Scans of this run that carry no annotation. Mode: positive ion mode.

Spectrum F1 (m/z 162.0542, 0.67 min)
102.9704 | 6; 117.0565 | 11;
121.0288 | 4; 127.0391 | 5;
144.0433 | 10; 162.0561 | 100

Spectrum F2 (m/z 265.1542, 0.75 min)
97.1009 | 9; 101.0569 | 11;
115.0782 | 8; 117.0217 | 11;
124.0517 | 7; 124.0675 | 11;
143.1259 | 9; 165.0957 | 8;
165.1179 | 11; 167.1029 | 9;
173.0977 | 9; 194.0460 | 9;
208.1317 | 9; 223.1460 | 7;
228.0294 | 7; 247.0707 | 11;
247.0977 | 9; 265.1571 | 100

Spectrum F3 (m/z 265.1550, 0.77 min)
120.0740 | 13; 122.0716 | 9;
123.0771 | 10; 123.0977 | 13;
124.0606 | 6; 140.0705 | 6;
146.0256 | 4; 158.0911 | 6;
163.0847 | 5; 165.1036 | 22;
166.1051 | 6; 169.0358 | 8;
212.1062 | 5; 245.0501 | 9;
248.0947 | 5; 255.0800 | 12;
265.1516 | 100

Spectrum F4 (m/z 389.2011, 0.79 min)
87.0450 | 11; 100.0731 | 8;
120.9931 | 8; 126.0703 | 8;
146.0927 | 9; 147.0769 | 8;
149.0177 | 9; 185.1652 | 8;
187.0646 | 8; 197.1014 | 13;
210.1706 | 8; 225.1395 | 8;
272.1212 | 10; 312.2029 | 8;
312.6880 | 8; 387.2017 | 15;
387.2694 | 52; 389.2068 | 100

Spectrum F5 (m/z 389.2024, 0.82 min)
98.0616 | 4; 99.0442 | 7;
111.0438 | 4; 114.0683 | 5;
120.0686 | 5; 132.0781 | 4;
146.0890 | 12; 159.0909 | 4;
165.0956 | 5; 169.1078 | 4;
179.0932 | 5; 184.0871 | 4;
197.1056 | 5; 205.1017 | 4;
371.1885 | 7; 387.1136 | 5;
387.2205 | 5; 389.2044 | 100

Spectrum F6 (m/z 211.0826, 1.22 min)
113.9442 | 4; 123.0620 | 9;
136.0765 | 3; 139.0325 | 6;
147.1158 | 4; 150.9276 | 5;
151.1084 | 5; 152.0674 | 5;
154.0620 | 11; 160.0806 | 6;
162.0110 | 7; 184.1121 | 7;
189.0824 | 5; 190.1226 | 6;
196.0590 | 14; 204.0644 | 4;
208.1262 | 6; 211.0850 | 100

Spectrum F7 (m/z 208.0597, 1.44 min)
89.0377 | 4; 95.0492 | 3;
96.0402 | 3; 111.1186 | 4;
116.0506 | 3; 129.0549 | 3;
134.0607 | 10; 144.0439 | 6;
148.0410 | 3; 160.0395 | 3;
162.0250 | 7; 162.0558 | 100;
163.0528 | 4; 164.1019 | 4;
176.0024 | 4; 180.0697 | 5;
190.0484 | 4; 208.0579 | 62

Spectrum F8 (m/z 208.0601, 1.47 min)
116.0600 | 6; 122.0489 | 8;
136.0660 | 6; 144.0437 | 15;
148.0365 | 6; 162.0570 | 100;
163.0447 | 11; 172.9645 | 4;
190.1294 | 8; 202.9943 | 7;
208.0580 | 61

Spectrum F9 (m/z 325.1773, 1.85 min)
84.0420 | 4; 84.0783 | 6;
97.1016 | 4; 98.0586 | 5;
127.0624 | 4; 145.0838 | 6;
180.1149 | 5; 201.1284 | 5;
207.0849 | 5; 207.1127 | 13;
208.1141 | 14; 218.1209 | 4;
220.1193 | 7; 240.1374 | 4;
249.1361 | 4; 260.1332 | 4;
323.1059 | 4; 325.1755 | 100

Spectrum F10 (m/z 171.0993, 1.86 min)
121.0093 | 13; 125.0397 | 10;
139.0156 | 9; 149.0034 | 9;
149.9666 | 8; 154.1176 | 10;
165.9742 | 11; 171.1002 | 100

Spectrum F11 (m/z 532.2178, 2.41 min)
231.0668 | 10; 237.0923 | 5;
249.0528 | 4; 250.0571 | 6;
265.0849 | 6; 275.0899 | 20;
281.0842 | 4; 282.0856 | 6;
295.0656 | 4; 297.1116 | 6;
325.1074 | 7; 327.0848 | 4;
342.1079 | 9; 413.1230 | 5;
473.1435 | 100; 474.1480 | 21;
475.1519 | 4; 532.2194 | 69

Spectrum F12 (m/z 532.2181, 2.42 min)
165.0699 | 2; 231.0661 | 3;
265.0829 | 4; 275.0921 | 4;
297.1115 | 5; 310.0808 | 2;
325.1137 | 2; 342.1116 | 3;
473.1445 | 100; 474.1458 | 13;
475.1482 | 4; 532.2174 | 61

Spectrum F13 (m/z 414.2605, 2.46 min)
90.0570 | 16; 107.0513 | 17;
120.0811 | 33; 126.0905 | 23;
132.1037 | 18; 144.1190 | 20;
164.0372 | 20; 167.0796 | 23;
172.1326 | 16; 185.1623 | 18;
186.1152 | 48; 194.0840 | 19;
215.1133 | 19; 217.1590 | 19;
230.0714 | 15; 241.0946 | 22;
270.2227 | 20; 414.2619 | 100

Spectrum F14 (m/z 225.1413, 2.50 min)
83.0853 | 19; 126.0906 | 28;
146.0891 | 4; 159.0898 | 4;
166.0857 | 4; 167.1060 | 7;
179.1040 | 7; 180.1097 | 6;
185.1201 | 4; 191.1044 | 8;
194.1272 | 77; 195.1138 | 5;
201.0363 | 4; 202.1424 | 6;
209.1185 | 6; 211.1296 | 10;
214.1378 | 7; 225.1411 | 100

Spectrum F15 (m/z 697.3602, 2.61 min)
86.0985 | 7; 89.0577 | 4;
129.1023 | 4; 170.0606 | 4;
173.0749 | 4; 177.1134 | 6;
180.0986 | 4; 229.1180 | 5;
242.0848 | 5; 271.1061 | 4;
343.1633 | 5; 349.1559 | 6;
357.1400 | 5; 415.1237 | 4;
637.7968 | 4; 676.3877 | 4;
694.2928 | 5; 697.3601 | 100

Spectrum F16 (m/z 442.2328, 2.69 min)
93.0704 | 16; 122.0997 | 23;
124.0748 | 17; 133.0828 | 16;
138.0893 | 20; 150.0546 | 71;
153.0577 | 15; 168.0856 | 16;
174.0914 | 17; 180.0483 | 30;
180.1032 | 18; 198.0609 | 29;
239.1188 | 36; 273.1651 | 17;
293.1888 | 19; 299.1411 | 25;
317.1508 | 100; 442.2340 | 29

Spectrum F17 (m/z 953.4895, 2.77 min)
99.0439 | 11; 136.0747 | 7;
227.1827 | 7; 239.1431 | 5;
247.1424 | 6; 257.1531 | 6;
285.1437 | 6; 289.1533 | 6;
301.1819 | 7; 303.1593 | 7;
361.1970 | 7; 417.2257 | 16;
443.2694 | 6; 459.2395 | 39;
460.2416 | 16; 470.2622 | 6;
477.2488 | 100; 478.2550 | 19

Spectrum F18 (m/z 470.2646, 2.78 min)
83.0840 | 6; 110.0712 | 11;
126.0895 | 9; 166.0863 | 10;
180.1020 | 5; 184.1004 | 6;
197.1045 | 7; 198.1109 | 6;
211.1206 | 11; 225.1394 | 5;
271.1426 | 9; 272.1508 | 6;
285.1607 | 9; 344.1717 | 10;
345.1813 | 55; 346.1820 | 16;
468.3047 | 31; 470.2633 | 100

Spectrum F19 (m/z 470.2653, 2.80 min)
83.0838 | 7; 95.0613 | 7;
110.0720 | 30; 137.0933 | 5;
156.0754 | 18; 166.0845 | 5;
168.0986 | 6; 180.0970 | 4;
194.0901 | 5; 224.1315 | 5;
271.1511 | 4; 345.1796 | 10;
422.3103 | 5; 423.2970 | 7;
424.3251 | 4; 468.2503 | 23;
468.3057 | 100; 470.2592 | 17

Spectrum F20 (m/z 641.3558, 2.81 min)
83.0860 | 4; 108.0806 | 11;
126.0907 | 12; 136.0747 | 10;
150.0921 | 19; 168.1013 | 29;
169.1045 | 2; 178.0861 | 17;
196.0957 | 18; 261.1579 | 5;
275.1759 | 12; 276.1808 | 3;
293.1880 | 5; 303.1711 | 18;
304.1721 | 3; 321.1822 | 100;
322.1832 | 17; 323.1878 | 3

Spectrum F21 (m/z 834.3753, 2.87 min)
120.0771 | 3; 121.0888 | 3;
126.0885 | 4; 180.1012 | 100;
181.1046 | 9; 305.1862 | 10;
306.1879 | 2; 530.1942 | 13;
531.1932 | 2

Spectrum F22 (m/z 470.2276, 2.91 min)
124.0750 | 11; 126.0888 | 7;
136.0817 | 7; 143.0833 | 7;
162.0975 | 9; 171.1149 | 8;
180.1002 | 11; 197.0711 | 10;
198.0759 | 9; 213.1335 | 6;
230.1183 | 6; 239.1175 | 11;
317.1496 | 8; 345.1433 | 100;
346.1494 | 23; 468.2997 | 15;
468.3507 | 8; 470.2253 | 19

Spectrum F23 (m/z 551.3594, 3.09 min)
153.0688 | 12; 185.1051 | 9;
211.1244 | 13; 212.1314 | 10;
226.1379 | 13; 227.1527 | 9;
285.1604 | 10; 299.1739 | 46;
300.1822 | 38; 301.1913 | 48;
302.1941 | 32; 320.0510 | 9;
425.2639 | 9; 426.2762 | 21;
490.7823 | 9; 531.2993 | 9;
549.3401 | 62; 551.3570 | 100

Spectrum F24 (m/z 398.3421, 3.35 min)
396.3192 | 1; 398.3423 | 100

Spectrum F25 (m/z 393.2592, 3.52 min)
105.0802 | 4; 125.0544 | 3;
177.1513 | 3; 189.1113 | 3;
201.1559 | 4; 215.1864 | 3;
229.1966 | 3; 253.1608 | 3;
257.1537 | 4; 331.2318 | 3;
333.2367 | 4; 357.2090 | 6;
357.2764 | 3; 373.2750 | 6;
374.2654 | 5; 391.2108 | 3;
391.2460 | 12; 393.2609 | 100

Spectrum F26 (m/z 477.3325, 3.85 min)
95.0627 | 4; 96.0696 | 5;
99.0810 | 4; 116.0558 | 3;
123.0579 | 4; 137.0764 | 4;
141.0643 | 73; 149.0968 | 5;
162.0430 | 4; 262.1277 | 3;
417.3134 | 9; 441.3062 | 5;
441.4378 | 4; 447.2360 | 4;
457.3144 | 7; 463.3267 | 3;
475.2661 | 3; 477.3308 | 100

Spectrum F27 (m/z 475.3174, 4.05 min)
79.0547 | 1; 83.0835 | 1;
85.0279 | 2; 93.0464 | 1;
95.0473 | 1; 107.0864 | 1;
121.0396 | 7; 139.0497 | 21;
140.0518 | 1; 145.1002 | 1;
153.1190 | 1; 254.0391 | 1;
358.2761 | 1; 415.3012 | 3;
416.3002 | 1; 457.3109 | 1;
473.2905 | 2; 475.3167 | 100

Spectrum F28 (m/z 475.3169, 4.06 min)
85.0291 | 1; 93.0462 | 1;
95.0600 | 1; 101.0642 | 1;
107.0851 | 1; 113.0607 | 1;
121.0391 | 5; 139.0499 | 19;
140.0538 | 2; 415.2920 | 2;
473.2987 | 1; 475.3170 | 100

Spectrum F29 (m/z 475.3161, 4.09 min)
81.0680 | 1; 85.0279 | 1;
119.0851 | 1; 121.0386 | 3;
137.0492 | 1; 139.0506 | 13;
140.0558 | 1; 415.2981 | 2;
416.3033 | 1; 430.3463 | 1;
473.3116 | 1; 475.3167 | 100

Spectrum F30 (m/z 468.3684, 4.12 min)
81.0617 | 5; 86.0970 | 7;
120.0787 | 4; 135.1189 | 6;
151.0726 | 4; 192.1775 | 4;
234.2299 | 4; 294.2388 | 5;
304.3000 | 29; 305.2981 | 10;
317.2458 | 4; 350.3072 | 100;
351.3091 | 19; 352.3210 | 4;
393.1269 | 4; 413.2139 | 4;
466.3112 | 6; 468.3698 | 8

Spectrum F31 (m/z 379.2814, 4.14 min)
103.0777 | 8; 115.9792 | 8;
125.0967 | 9; 132.0726 | 13;
133.0908 | 7; 137.0269 | 10;
189.1235 | 9; 194.9671 | 10;
197.0845 | 13; 205.1444 | 8;
211.1344 | 8; 219.0474 | 8;
239.1347 | 7; 357.1782 | 8;
373.2166 | 7; 377.1495 | 10;
377.2664 | 70; 379.2816 | 100

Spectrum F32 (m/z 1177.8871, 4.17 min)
135.1165 | 2; 175.1479 | 3;
195.1372 | 3; 215.1784 | 4;
221.1527 | 3; 243.2091 | 2;
247.1688 | 3; 261.1828 | 3;
275.1997 | 3; 321.2572 | 3;
339.2682 | 7; 357.2789 | 100;
358.2821 | 25; 359.2846 | 2;
375.2891 | 6; 785.5927 | 32;
786.5957 | 15; 787.6005 | 4

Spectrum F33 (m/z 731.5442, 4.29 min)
157.0976 | 3; 241.0883 | 3;
271.1129 | 3; 276.0439 | 3;
297.1223 | 3; 319.2637 | 3;
335.1997 | 4; 373.2388 | 19;
374.2401 | 14; 375.2433 | 5;
377.2653 | 100; 378.2412 | 8;
378.2717 | 15; 435.1719 | 3;
445.1887 | 4; 474.3305 | 3;
521.7200 | 4; 694.2327 | 4

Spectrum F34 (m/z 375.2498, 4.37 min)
95.0849 | 2; 111.9664 | 2;
124.0694 | 2; 147.1147 | 2;
164.1046 | 2; 229.1989 | 2;
253.1079 | 2; 259.2322 | 1;
261.0849 | 2; 278.2536 | 2;
303.6735 | 3; 313.2236 | 3;
315.2241 | 2; 317.2372 | 1;
337.3008 | 2; 373.2330 | 9;
373.7119 | 2; 375.2536 | 100

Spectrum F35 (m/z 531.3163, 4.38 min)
103.0368 | 15; 117.0775 | 14;
121.0974 | 14; 129.0858 | 15;
136.0138 | 34; 138.1279 | 15;
153.0399 | 91; 154.0231 | 15;
173.0928 | 17; 233.1634 | 13;
267.1478 | 12; 315.9338 | 13;
319.2783 | 14; 347.1370 | 13;
410.2336 | 12; 478.5428 | 13;
529.2843 | 14; 531.3207 | 100

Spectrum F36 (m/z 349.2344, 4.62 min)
101.0475 | 100; 141.0925 | 93;
195.0159 | 70; 197.0844 | 90;
224.0020 | 83; 224.0893 | 97;
255.9739 | 80; 285.0079 | 60;
327.1516 | 37

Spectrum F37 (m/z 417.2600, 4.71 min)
91.0491 | 9; 93.0719 | 9;
95.0833 | 7; 96.0877 | 8;
109.0644 | 8; 137.0584 | 7;
160.1237 | 7; 183.0697 | 8;
215.1835 | 13; 238.1664 | 10;
267.1581 | 8; 273.1559 | 8;
284.2546 | 9; 305.0825 | 8;
307.1913 | 6; 397.3005 | 7;
398.3451 | 6; 417.2616 | 100

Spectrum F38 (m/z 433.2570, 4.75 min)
163.1531 | 6; 171.0149 | 6;
203.1428 | 5; 216.1848 | 7;
231.1671 | 6; 253.9957 | 6;
267.1010 | 6; 271.2058 | 8;
273.2289 | 11; 304.1931 | 9;
331.2152 | 6; 341.2243 | 5;
343.2464 | 5; 355.2259 | 7;
396.2624 | 6; 413.2912 | 7;
431.3181 | 6; 433.2556 | 100

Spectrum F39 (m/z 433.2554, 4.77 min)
76.0425 | 9; 105.0720 | 8;
145.0635 | 9; 146.0661 | 11;
155.0369 | 9; 163.0607 | 10;
165.0957 | 10; 174.9990 | 8;
202.1651 | 13; 223.0447 | 9;
229.1881 | 8; 255.2068 | 9;
285.0610 | 9; 355.2324 | 8;
373.2574 | 8; 384.9590 | 10;
395.2948 | 9; 433.2560 | 100

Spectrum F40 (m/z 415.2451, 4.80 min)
109.0976 | 2; 121.0420 | 2;
123.0421 | 2; 150.0189 | 2;
161.1364 | 2; 243.2075 | 1;
313.2163 | 7; 379.2969 | 2;
397.3179 | 1; 398.2971 | 2;
399.3302 | 2; 399.4266 | 2;
408.2294 | 2; 411.3309 | 2;
413.1744 | 1; 413.2233 | 2;
413.3435 | 3; 415.2454 | 100

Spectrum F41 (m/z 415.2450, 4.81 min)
139.0502 | 1; 161.0988 | 1;
195.1387 | 1; 273.2218 | 2;
312.2888 | 1; 313.2119 | 6;
330.2077 | 1; 331.1747 | 1;
333.2840 | 1; 351.2436 | 1;
397.3033 | 1; 399.3503 | 1;
400.0652 | 1; 400.3385 | 1;
411.3528 | 1; 412.3480 | 1;
413.3450 | 2; 415.2451 | 100

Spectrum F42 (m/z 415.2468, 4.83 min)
85.0631 | 14; 97.0627 | 12;
165.1222 | 12; 167.0213 | 9;
209.0211 | 9; 227.1556 | 10;
287.2037 | 11; 289.2153 | 10;
296.0013 | 8; 301.2482 | 17;
313.2016 | 9; 314.2224 | 10;
329.1406 | 9; 349.2209 | 17;
397.3467 | 9; 399.3250 | 11;
404.9994 | 11; 415.2442 | 100

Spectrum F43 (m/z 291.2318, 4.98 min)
83.0880 | 13; 87.0166 | 9;
113.0590 | 18; 130.1245 | 7;
147.1166 | 7; 169.0819 | 9;
171.0320 | 9; 198.1172 | 10;
217.1910 | 18; 228.9653 | 8;
255.2225 | 8; 264.1507 | 9;
273.2254 | 11; 274.1032 | 10;
274.1377 | 8; 276.2000 | 8;
288.7001 | 8; 291.2345 | 100

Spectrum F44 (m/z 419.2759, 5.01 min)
81.0321 | 1; 157.0988 | 1;
221.0551 | 1; 317.2249 | 1;
357.2432 | 4; 415.2470 | 2;
416.2405 | 1; 417.2605 | 55;
419.2764 | 100

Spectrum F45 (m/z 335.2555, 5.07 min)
97.1003 | 8; 137.0917 | 11;
173.1092 | 12; 237.1821 | 10;
295.1856 | 13; 332.1293 | 7;
333.2394 | 6; 333.2730 | 12;
335.2591 | 100

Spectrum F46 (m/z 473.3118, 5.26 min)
79.0554 | 5; 81.0685 | 14;
95.0814 | 6; 97.0991 | 5;
107.0878 | 7; 134.1063 | 5;
136.0059 | 6; 153.0395 | 100;
154.0208 | 6; 154.0435 | 8;
157.0984 | 6; 192.0730 | 6;
262.1461 | 5; 263.1282 | 7;
271.1375 | 5; 303.2564 | 7;
373.1860 | 6; 473.3114 | 13

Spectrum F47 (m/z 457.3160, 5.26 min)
85.1009 | 8; 105.0679 | 7;
106.0399 | 7; 132.0319 | 9;
136.0597 | 7; 137.0453 | 100;
139.0751 | 9; 147.1196 | 10;
165.0913 | 7; 169.0412 | 16;
189.1710 | 7; 211.9603 | 9;
215.0183 | 8; 249.1378 | 13;
271.2017 | 9; 335.1810 | 8;
438.3344 | 9; 454.2856 | 9

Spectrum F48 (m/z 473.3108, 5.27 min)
85.0633 | 6; 99.0851 | 7;
137.0638 | 7; 145.0419 | 7;
146.0675 | 7; 153.0389 | 100;
154.0234 | 9; 154.0415 | 13;
177.1677 | 7; 199.0312 | 6;
199.9298 | 6; 285.2532 | 18;
303.2710 | 48; 307.1460 | 6;
441.3439 | 10; 471.3071 | 13;
471.3507 | 12; 473.3131 | 90

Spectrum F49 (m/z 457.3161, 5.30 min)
80.9468 | 4; 82.9444 | 6;
89.0636 | 5; 91.0573 | 6;
95.0849 | 3; 99.0869 | 4;
103.0531 | 4; 105.0725 | 4;
118.0291 | 4; 119.0829 | 3;
137.0460 | 100; 138.0474 | 5;
173.1402 | 4; 189.1242 | 4;
264.2695 | 3; 381.2919 | 4;
414.7607 | 4; 457.3151 | 87

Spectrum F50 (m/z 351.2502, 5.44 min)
116.9302 | 3; 179.1427 | 7;
180.1449 | 4; 194.0271 | 6;
196.0742 | 7; 209.1968 | 6;
263.2053 | 4; 265.1335 | 5;
273.0802 | 3; 283.0982 | 4;
291.1891 | 3; 311.0407 | 6;
321.1492 | 4; 331.3045 | 7;
339.2134 | 3; 349.2744 | 11;
351.2525 | 100

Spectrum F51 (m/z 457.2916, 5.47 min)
118.9214 | 8; 127.0300 | 7;
137.0482 | 6; 165.0917 | 17;
191.1061 | 6; 195.9348 | 7;
221.1539 | 6; 227.1380 | 9;
231.0870 | 6; 237.1115 | 6;
244.1748 | 7; 253.0980 | 6;
349.1573 | 6; 366.6902 | 8;
399.1747 | 7; 436.8121 | 8;
442.3504 | 7; 457.2934 | 100

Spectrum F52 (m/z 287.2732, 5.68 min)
81.0660 | 26; 91.0509 | 9;
93.0722 | 32; 97.1022 | 14;
105.0654 | 24; 107.0837 | 11;
119.0836 | 12; 121.0985 | 25;
135.1131 | 23; 149.1313 | 10;
161.1255 | 11; 165.1666 | 14;
172.9999 | 15; 175.1591 | 31;
179.1871 | 12; 191.1708 | 20;
232.1076 | 10; 287.2746 | 100

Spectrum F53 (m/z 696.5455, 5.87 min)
98.9740 | 5; 179.0665 | 2;
183.1036 | 2; 189.1176 | 6;
198.1294 | 10; 233.0695 | 3;
281.1313 | 2; 295.2705 | 2;
354.7396 | 2; 355.2446 | 5;
358.2620 | 17; 358.7653 | 12;
359.2611 | 4; 361.2695 | 100;
362.2759 | 15; 368.2516 | 3;
377.2347 | 4; 527.3973 | 3

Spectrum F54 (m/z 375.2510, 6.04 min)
110.0687 | 11; 111.0817 | 14;
119.0851 | 10; 127.0759 | 16;
147.0825 | 8; 149.1383 | 12;
150.0453 | 8; 161.1355 | 11;
166.0867 | 13; 197.0737 | 11;
227.1756 | 11; 244.2207 | 10;
255.0809 | 6; 271.1652 | 12;
321.2524 | 11; 330.2708 | 6;
375.2495 | 100

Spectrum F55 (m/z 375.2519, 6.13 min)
79.0492 | 6; 83.0489 | 9;
95.0743 | 10; 125.0242 | 7;
125.0952 | 14; 128.0664 | 7;
145.1009 | 6; 151.0750 | 14;
171.1348 | 12; 251.2355 | 9;
288.9699 | 7; 291.2285 | 10;
315.9253 | 10; 331.0414 | 6;
331.3019 | 6; 348.2918 | 8;
373.3133 | 10; 375.2489 | 100

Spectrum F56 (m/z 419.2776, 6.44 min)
109.0923 | 7; 150.9902 | 6;
202.0144 | 5; 255.2226 | 9;
285.1243 | 5; 319.2160 | 12;
337.2056 | 6; 337.2296 | 6;
341.1974 | 7; 350.7734 | 5;
355.2166 | 5; 359.2626 | 10;
362.2286 | 3; 417.2778 | 12;
419.2775 | 100

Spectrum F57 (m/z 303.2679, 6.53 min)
79.0552 | 33; 81.0334 | 100;
81.0694 | 52; 83.0851 | 46;
91.0540 | 28; 93.0697 | 56;
95.0856 | 31; 107.0854 | 21;
109.1030 | 29; 119.0855 | 41;
121.1004 | 29; 123.0812 | 32;
131.0845 | 42; 137.0950 | 29;
147.1172 | 19; 173.1288 | 20;
285.2567 | 50; 303.2706 | 97

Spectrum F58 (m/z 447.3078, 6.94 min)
109.1007 | 6; 121.1004 | 6;
133.0679 | 8; 149.0916 | 4;
150.0979 | 8; 159.0720 | 10;
165.0892 | 6; 181.0857 | 10;
186.1111 | 8; 205.1280 | 14;
289.2207 | 4; 298.0142 | 5;
309.6631 | 8; 361.1975 | 6;
387.2715 | 5; 401.3007 | 8;
447.3104 | 100

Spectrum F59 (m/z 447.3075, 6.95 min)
81.0710 | 4; 83.0392 | 4;
118.0870 | 5; 121.1017 | 4;
123.0403 | 12; 144.0512 | 4;
165.0992 | 5; 177.0892 | 4;
201.1286 | 4; 225.0760 | 6;
226.0367 | 5; 324.2397 | 2;
359.0207 | 3; 373.1546 | 3;
387.2772 | 8; 388.2905 | 4;
431.2889 | 4; 447.3065 | 100

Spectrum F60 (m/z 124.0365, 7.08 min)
83.0574 | 8; 107.0618 | 9;
124.0384 | 100

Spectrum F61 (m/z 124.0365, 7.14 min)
84.0629 | 54; 124.0375 | 100

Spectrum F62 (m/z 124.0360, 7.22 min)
84.0441 | 75; 124.0393 | 100

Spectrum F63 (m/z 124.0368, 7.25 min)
78.0350 | 23; 83.0597 | 18;
112.0322 | 20; 116.9709 | 12;
124.0365 | 100

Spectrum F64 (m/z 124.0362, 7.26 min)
124.0362 | 54; 124.0559 | 10;
124.0860 | 100

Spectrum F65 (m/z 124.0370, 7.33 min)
116.9697 | 35; 124.0354 | 100

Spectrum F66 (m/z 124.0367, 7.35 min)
83.0577 | 33; 124.0395 | 100

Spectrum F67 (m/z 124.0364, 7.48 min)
84.0425 | 19; 124.0380 | 100

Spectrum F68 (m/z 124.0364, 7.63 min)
123.0939 | 24; 124.0365 | 31;
124.0878 | 100; 124.2783 | 12

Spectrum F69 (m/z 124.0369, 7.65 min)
83.0616 | 23; 120.9671 | 25;
124.0405 | 100

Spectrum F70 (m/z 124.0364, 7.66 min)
115.9659 | 43; 124.0385 | 100

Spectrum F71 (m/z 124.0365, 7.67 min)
116.9761 | 10; 124.0364 | 100

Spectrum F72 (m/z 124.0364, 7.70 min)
84.0428 | 16; 115.9641 | 18;
124.0362 | 100

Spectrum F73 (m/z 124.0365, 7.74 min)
88.0004 | 29; 124.0392 | 100

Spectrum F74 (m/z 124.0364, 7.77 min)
84.0481 | 13; 124.0377 | 100

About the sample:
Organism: Homo sapiens
Mass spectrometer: maXis
Extract: methanol-water (1:1)
Material: feces
Method: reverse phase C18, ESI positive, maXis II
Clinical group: healthy
Project: twin study
Keywords: fecal, NAFLD, twins
